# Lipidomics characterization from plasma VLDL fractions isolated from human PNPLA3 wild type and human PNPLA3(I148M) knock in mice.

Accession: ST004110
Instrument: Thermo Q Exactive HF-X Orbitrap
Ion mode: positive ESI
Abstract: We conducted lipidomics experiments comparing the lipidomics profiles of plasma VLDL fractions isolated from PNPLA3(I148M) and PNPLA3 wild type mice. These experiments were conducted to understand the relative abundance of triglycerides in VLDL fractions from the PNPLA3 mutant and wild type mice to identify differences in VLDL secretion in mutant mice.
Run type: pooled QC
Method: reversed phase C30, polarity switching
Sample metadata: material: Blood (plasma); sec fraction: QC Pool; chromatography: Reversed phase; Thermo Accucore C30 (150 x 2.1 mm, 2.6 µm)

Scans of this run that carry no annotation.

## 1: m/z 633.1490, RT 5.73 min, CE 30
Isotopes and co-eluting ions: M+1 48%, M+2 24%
Main peaks: [210.054	210.035	210.018	210.074	210.002	210.088	195.982	630.260	209.835	355.937	114.097	112.921	64.930]

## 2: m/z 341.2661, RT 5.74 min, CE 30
Other peaks: [281.050	145.059	264.153	62.891	262.184	110.146	50.910	87.863]
Main peaks: [299.061	341.266	211.940	211.957]

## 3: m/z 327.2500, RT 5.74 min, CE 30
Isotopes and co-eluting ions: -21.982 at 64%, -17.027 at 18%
Main peaks: [327.249	89.060	133.086	196.969	201.156	125.941	54.032]

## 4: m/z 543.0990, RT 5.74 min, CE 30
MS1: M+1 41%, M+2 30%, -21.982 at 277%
Main peaks: [180.941	161.799	446.108	414.010	440.856	261.965	414.230	102.043	173.943	156.893	191.801	284.925	169.006	101.994]

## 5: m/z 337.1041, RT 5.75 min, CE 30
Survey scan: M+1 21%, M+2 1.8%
Other peaks: [50.968	160.190]
Main peaks: [337.104	210.989]

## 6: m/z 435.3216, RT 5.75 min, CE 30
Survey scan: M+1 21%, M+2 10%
Main peaks: [89.060	341.413	266.158	268.250	118.038	210.852	215.854]

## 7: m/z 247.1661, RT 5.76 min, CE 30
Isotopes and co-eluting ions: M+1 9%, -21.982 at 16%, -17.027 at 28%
Other peaks: [139.123	143.856	180.991	91.117	89.007	68.998	120.932	77.069]
Main peaks: [124.087	210.251	210.238]

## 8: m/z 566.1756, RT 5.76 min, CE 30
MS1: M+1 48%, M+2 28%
Main peaks: [210.228	210.247	210.211	64.076	561.857	407.705	194.141	346.157	262.812	250.772	181.079	60.953	210.265]

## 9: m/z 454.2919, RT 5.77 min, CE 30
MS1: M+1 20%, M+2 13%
Main peaks: [413.264	210.825	210.844	301.140	89.060	341.904	165.016	440.765]

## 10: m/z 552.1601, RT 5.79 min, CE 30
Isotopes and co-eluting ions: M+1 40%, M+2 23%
Main peaks: [184.073	281.338	398.356	183.815	87.108	376.797	379.264	87.105]

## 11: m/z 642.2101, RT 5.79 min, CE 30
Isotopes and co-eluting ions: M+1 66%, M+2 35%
Main peaks: [473.975	458.093	222.752	182.788	288.285	505.548	310.769	111.846	152.008	104.926]

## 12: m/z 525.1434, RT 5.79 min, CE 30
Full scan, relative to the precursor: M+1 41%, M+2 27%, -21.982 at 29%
Other peaks: [113.078]
Main peaks: [525.143	491.955	211.264	216.989	68.941	395.126	284.795	102.891	444.012	277.843]

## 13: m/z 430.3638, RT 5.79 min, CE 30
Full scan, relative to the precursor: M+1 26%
Main peaks: [211.028	211.010	91.058	415.429	64.077	70.091	344.381	211.046	73.047	149.176	210.990]

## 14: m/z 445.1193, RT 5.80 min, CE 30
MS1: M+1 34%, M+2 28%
Main peaks: [210.906	359.027	73.047	91.058	210.921	210.886	236.842	64.077	407.005	441.125	167.054	320.717	419.962	403.451]

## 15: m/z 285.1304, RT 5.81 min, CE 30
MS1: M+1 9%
Main peaks: [189.102	243.083	285.130	97.076	201.037	267.071	214.102]

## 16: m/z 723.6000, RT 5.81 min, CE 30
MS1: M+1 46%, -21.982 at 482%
Other peaks: [699.019	296.681	105.890	225.844]
Main peaks: [723.599]

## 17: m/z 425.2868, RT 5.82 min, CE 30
Other peaks: [247.165	66.903	103.944]
Main peaks: [425.286]

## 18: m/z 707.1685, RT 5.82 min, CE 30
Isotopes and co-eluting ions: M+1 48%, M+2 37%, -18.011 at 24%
Main peaks: [179.070	333.951	87.965	319.685	278.121	53.082]

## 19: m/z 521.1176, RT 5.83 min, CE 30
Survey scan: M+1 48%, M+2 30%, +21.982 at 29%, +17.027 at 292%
Other peaks: [73.047	91.058	227.022	69.045	239.095	362.183	376.833	200.190	53.052]
Main peaks: [299.061	223.063	225.042	281.051	167.055]

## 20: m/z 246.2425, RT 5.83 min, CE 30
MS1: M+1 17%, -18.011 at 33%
Other peaks: [84.960	84.996	123.098	67.937	64.094	167.964]
Main peaks: [246.242	213.816]

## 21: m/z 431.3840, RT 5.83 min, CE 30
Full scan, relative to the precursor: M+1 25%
Main peaks: [211.926	211.939	73.047	367.849	77.961	90.075	210.162	147.020	294.944	311.139]

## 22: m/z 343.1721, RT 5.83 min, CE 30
Main peaks: [163.075	211.923	105.034	211.904	343.174	301.125	183.899	211.939	232.084	119.051	60.998]

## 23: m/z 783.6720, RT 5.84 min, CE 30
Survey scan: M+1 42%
Other peaks: [559.323	446.183	84.953	329.780	162.083	177.843	66.081	328.882]
Main peaks: [83.061]

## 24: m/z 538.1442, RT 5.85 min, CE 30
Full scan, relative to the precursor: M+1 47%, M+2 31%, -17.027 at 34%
Other peaks: [281.050	167.055	227.021	415.035	91.057	322.078	165.159	74.933	232.790	145.898	275.191]
Main peaks: [223.063	299.061	225.042]

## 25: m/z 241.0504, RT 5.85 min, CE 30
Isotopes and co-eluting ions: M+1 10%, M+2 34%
Main peaks: [241.051	177.008	213.758	162.993	233.796	75.005	56.009]

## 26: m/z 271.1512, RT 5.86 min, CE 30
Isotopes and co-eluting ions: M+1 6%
Other peaks: [87.022	67.968	58.046	143.095	90.978	85.064	146.030]
Main peaks: [271.151	214.104	229.104	211.094	214.116]

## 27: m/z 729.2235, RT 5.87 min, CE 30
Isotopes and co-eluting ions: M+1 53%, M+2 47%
Main peaks: [695.454	123.837	422.807	343.191	106.017]

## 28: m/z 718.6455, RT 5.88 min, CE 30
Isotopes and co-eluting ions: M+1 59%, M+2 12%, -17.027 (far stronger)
Other peaks: [75.923]
Main peaks: [384.325	89.060	401.352	355.299	383.703	312.280	549.616]

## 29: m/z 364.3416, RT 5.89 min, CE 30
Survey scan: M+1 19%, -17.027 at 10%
Other peaks: [166.077	272.882	314.181	334.877	212.090	69.979]
Main peaks: [212.072	89.060	151.096]

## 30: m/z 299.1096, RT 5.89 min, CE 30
Main peaks: [299.109	281.050	240.162	64.951	148.129	72.080]
